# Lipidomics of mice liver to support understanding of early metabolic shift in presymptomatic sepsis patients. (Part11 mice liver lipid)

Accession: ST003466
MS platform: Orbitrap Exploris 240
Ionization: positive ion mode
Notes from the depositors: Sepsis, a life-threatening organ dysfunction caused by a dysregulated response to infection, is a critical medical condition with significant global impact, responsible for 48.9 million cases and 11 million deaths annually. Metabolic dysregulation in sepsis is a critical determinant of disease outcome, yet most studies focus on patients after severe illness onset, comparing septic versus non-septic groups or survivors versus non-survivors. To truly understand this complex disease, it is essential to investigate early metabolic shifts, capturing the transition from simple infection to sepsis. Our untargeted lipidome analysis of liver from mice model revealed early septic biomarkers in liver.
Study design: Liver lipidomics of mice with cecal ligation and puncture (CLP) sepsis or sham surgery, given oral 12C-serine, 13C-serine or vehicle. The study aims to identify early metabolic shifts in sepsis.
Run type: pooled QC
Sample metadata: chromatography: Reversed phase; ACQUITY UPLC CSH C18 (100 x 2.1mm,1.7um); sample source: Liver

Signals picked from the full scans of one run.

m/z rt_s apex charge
429.089 835 2.2e6 -
305.841 835 2.0e6 -
1277.309 835 1.9e6 -
1105.318 835 1.7e6 -
281.052 835 1.1e6 -
1261.374 836 5.0e6 -
355.070 836 4.8e6 1
1247.358 836 4.4e6 -
1310.197 836 4.4e6 1
1221.583 836 4.3e6 -
1205.327 836 3.6e6 1
305.592 836 2.6e6 -
1086.322 836 2.5e6 -
225.043 836 2.2e6 -
305.092 836 1.9e6 -
227.449 836 1.8e6 -
1140.209 836 1.8e6 1
308.026 836 1.8e6 -
305.580 836 1.7e6 -
1288.270 836 1.7e6 -
1180.290 836 1.5e6 -
1341.335 836 1.4e6 1
305.831 836 1.3e6 -
681.484 836 1.2e6 -
268.978 837 4.4e6 -
285.010 837 4.0e6 -
1367.258 837 2.8e6 1
1285.274 837 2.6e6 -
1333.224 837 1.5e6 -
999.289 837 2.5e6 -
1163.287 837 2.2e6 1
1282.311 837 1.4e6 -
963.251 838 3.0e6 1
371.101 838 2.1e6 -
1374.361 838 1.1e6 -
260.088 838 8.8e5 -
1443.257 839 5.5e6 -
1082.381 839 4.7e6 1
1446.258 839 4.1e6 1
1041.482 839 3.5e6 -
982.295 839 3.3e6 1
1042.190 839 3.2e6 -
936.306 839 2.7e6 1
1264.204 839 2.2e6 1
1392.193 839 1.9e6 -
1072.305 839 1.9e6 -
1371.363 839 1.8e6 -
1086.381 839 1.5e6 -
1001.288 839 1.4e6 -
1026.314 839 1.1e6 -
1113.340 839 5.5e6 -
1112.339 839 4.6e6 -
1323.324 839 3.8e6 -
1325.323 839 3.4e6 1
1308.299 839 1.4e6 -
1415.223 839 9.5e5 1
663.454 840 3.0e6 -
1284.274 840 2.0e6 -
1287.271 840 2.0e6 -
1281.313 840 1.1e6 -
1251.227 840 9.1e5 -
744.243 840 4.7e5 -
966.316 841 1.7e6 -
1252.222 841 1.4e6 1
968.316 841 1.3e6 -
1158.364 841 9.9e5 1
288.922 841 9.3e5 -
1161.363 841 7.3e5 -
1203.226 841 2.7e6 -
1105.317 841 2.4e6 -
1211.278 841 1.1e6 -
949.200 841 1.1e6 1
622.614 841 7.1e5 -
1247.285 841 7.0e5 -
665.460 841 6.1e5 -
1447.161 841 4.7e5 1
1218.257 842 5.7e6 1
1208.297 842 3.9e6 -
1102.317 842 3.5e6 -
1081.237 842 3.2e6 1
1207.303 842 3.0e6 -
1079.238 842 2.7e6 1
1095.216 842 2.2e6 1
1135.347 842 2.0e6 1
1197.139 842 1.8e6 1
1159.183 842 1.7e6 1
1202.226 842 1.7e6 -
1372.363 842 1.6e6 1
1370.361 842 1.2e6 -
593.598 842 7.4e5 1
1185.162 842 6.6e5 1
876.267 842 6.0e5 -
1375.360 842 5.7e5 -
1070.132 842 4.9e5 -
624.237 842 4.9e5 -
1118.335 843 2.4e6 1
1039.250 843 1.3e6 -
1041.252 843 8.9e5 -
666.687 843 7.8e5 1
1101.300 843 6.0e5 -
